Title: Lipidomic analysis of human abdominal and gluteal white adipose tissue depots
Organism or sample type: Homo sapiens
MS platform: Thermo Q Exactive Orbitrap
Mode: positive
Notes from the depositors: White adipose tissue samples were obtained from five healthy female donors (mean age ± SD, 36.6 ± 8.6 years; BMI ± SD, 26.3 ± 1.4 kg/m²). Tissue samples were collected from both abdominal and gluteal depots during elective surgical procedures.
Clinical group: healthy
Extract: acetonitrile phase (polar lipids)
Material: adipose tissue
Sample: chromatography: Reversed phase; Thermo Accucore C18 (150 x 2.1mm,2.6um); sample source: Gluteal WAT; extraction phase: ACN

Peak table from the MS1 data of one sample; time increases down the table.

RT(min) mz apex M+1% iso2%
3.96 446.3493 1.2e5 - -
3.96 384.3118 8.8e4 - -
3.96 391.8302 7.9e4 - -
3.96 746.5643 7.2e4 - -
3.96 483.8436 5.6e4 - -
3.96 476.3603 5.4e4 - -
3.96 527.3685 5.3e4 - -
3.96 261.1119 5.2e4 - -
4.00 464.3158 3.4e5 - -
4.00 467.4585 2.9e5 - -
4.00 344.3168 2.0e5 - -
4.00 353.3426 1.1e5 - -
4.00 329.3616 8.6e4 - -
4.00 641.3985 6.2e4 - -
4.00 374.0640 5.6e4 - -
4.00 499.0803 5.1e4 - -
4.04 457.3516 1.2e5 - -
4.04 443.3534 9.5e4 - -
4.04 304.1553 4.5e4 - -
4.09 314.3426 5.5e5 - -
4.09 537.2735 5.3e5 - -
4.09 286.2299 4.8e5 - -
4.09 597.3960 3.8e5 - -
4.09 341.3536 3.8e5 - -
4.09 256.2642 3.5e5 - -
4.09 269.2271 2.9e5 - -
4.09 650.4413 2.0e5 39 -
4.09 369.3850 2.0e5 - -
4.09 733.5206 1.4e5 75 -
4.09 442.7923 8.9e4 - -
4.09 356.3896 6.7e4 - -
4.09 496.4052 6.6e4 - -
4.09 302.3062 4.3e4 - -
4.13 298.3477 3.2e5 - -
4.13 711.5072 2.0e5 76 -
4.13 370.3326 1.1e5 - -
4.13 355.3693 7.4e4 - -
4.13 461.8303 6.8e4 - -
4.13 442.1262 5.2e4 - -
4.13 296.2311 4.3e4 - -
